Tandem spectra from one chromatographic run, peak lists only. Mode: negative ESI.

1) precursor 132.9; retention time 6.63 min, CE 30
mz,intensity
52.8,6
104.5,7
115.9,6
132.9,100
132.9,7

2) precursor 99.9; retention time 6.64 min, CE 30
mz,intensity
99.9,100

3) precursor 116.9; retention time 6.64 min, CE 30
mz,intensity
57.4,1
62.3,1
76.2,1
84.5,1
95.7,1
99.9,26
116.9,100
117.0,1

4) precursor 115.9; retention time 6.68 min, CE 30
mz,intensity
65.0,20
69.9,17
89.0,48
94.5,17
99.9,100
115.9,23
116.0,50

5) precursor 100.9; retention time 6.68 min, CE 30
mz,intensity
99.9,100
100.9,84

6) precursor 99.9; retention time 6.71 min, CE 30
mz,intensity
62.0,2
72.2,3
73.6,3
92.8,3
99.9,100

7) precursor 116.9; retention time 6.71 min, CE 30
mz,intensity
67.5,1
99.9,24
116.9,100

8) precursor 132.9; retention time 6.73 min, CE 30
mz,intensity
55.1,5
59.0,5
64.5,5
65.0,5
93.7,5
104.8,5
116.7,6
132.9,100

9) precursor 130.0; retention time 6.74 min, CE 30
mz,intensity
62.0,100
79.3,17
85.4,16
95.3,14
99.9,31

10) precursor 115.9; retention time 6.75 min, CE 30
mz,intensity
54.5,18
60.4,18
74.3,19
82.9,19
86.1,18
89.0,25
99.9,100
106.2,21
115.9,25
116.0,53

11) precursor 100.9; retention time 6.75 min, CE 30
mz,intensity
67.6,2
67.6,3
68.7,3
68.7,3
100.9,100
101.0,3

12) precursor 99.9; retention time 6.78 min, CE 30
mz,intensity
56.5,4
98.2,3
99.9,100

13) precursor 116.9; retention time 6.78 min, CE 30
mz,intensity
50.3,1
55.3,1
99.9,26
104.2,1
108.4,1
116.9,100

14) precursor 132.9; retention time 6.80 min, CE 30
mz,intensity
51.9,5
73.9,5
75.3,5
132.9,100
132.9,6

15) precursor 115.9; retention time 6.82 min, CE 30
mz,intensity
53.6,15
65.1,15
70.8,15
84.1,14
85.7,13
89.0,44
99.9,100
116.0,41

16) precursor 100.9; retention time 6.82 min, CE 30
mz,intensity
54.7,3
64.0,2
70.5,3
74.5,3
76.9,3
100.9,3
100.9,100

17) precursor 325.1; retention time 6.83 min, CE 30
mz,intensity
53.8,8
128.0,7
168.0,100
196.0,16
209.7,18
242.1,8
248.0,13
311.4,8
325.1,52
325.2,14

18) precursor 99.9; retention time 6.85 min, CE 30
mz,intensity
52.6,4
56.6,3
57.5,3
68.4,3
99.9,100

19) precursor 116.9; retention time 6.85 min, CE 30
mz,intensity
65.9,1
99.9,25
116.9,100

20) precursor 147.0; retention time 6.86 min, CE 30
mz,intensity
56.6,8
62.0,100
66.8,8
69.0,10
70.1,9
87.9,11
95.5,8
102.9,23
133.4,11
147.0,14

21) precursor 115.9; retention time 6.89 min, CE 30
mz,intensity
50.8,17
60.7,18
77.1,19
89.0,49
99.9,100
116.0,63

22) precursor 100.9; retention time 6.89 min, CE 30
mz,intensity
51.8,3
55.8,2
57.7,3
62.4,2
80.7,2
100.6,2
100.9,100

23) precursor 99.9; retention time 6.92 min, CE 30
mz,intensity
53.4,3
54.9,3
57.6,3
91.3,3
92.7,3
99.9,100

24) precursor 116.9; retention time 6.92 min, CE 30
mz,intensity
99.9,26
114.3,1
116.9,100
117.0,1
117.0,1

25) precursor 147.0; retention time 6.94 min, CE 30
mz,intensity
52.1,7
57.0,9
62.0,100
63.6,8
73.6,8
87.9,9
102.9,16
126.3,8
137.2,8
147.0,17

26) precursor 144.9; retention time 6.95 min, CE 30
mz,intensity
59.6,23
85.9,26
103.1,25
107.7,22
112.8,22
115.9,100

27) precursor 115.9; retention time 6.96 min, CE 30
mz,intensity
50.2,12
53.0,14
65.0,27
89.0,44
99.9,100
107.2,14
115.9,28
116.0,47

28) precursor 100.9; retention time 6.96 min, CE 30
mz,intensity
52.5,2
53.9,2
70.5,3
85.2,2
100.9,100

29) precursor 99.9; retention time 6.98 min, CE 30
mz,intensity
52.0,4
84.0,4
99.9,100

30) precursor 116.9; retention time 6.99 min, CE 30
mz,intensity
87.1,1
88.1,1
99.9,26
110.8,1
114.1,1
116.9,100
117.0,1

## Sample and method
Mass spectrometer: Thermo Q Exactive HF hybrid Orbitrap
Sample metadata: run type: pooled QC; chromatography: HILIC; XBridge BEH Amide (100 x 2.1mm,2.5um); material: HEK cells
Data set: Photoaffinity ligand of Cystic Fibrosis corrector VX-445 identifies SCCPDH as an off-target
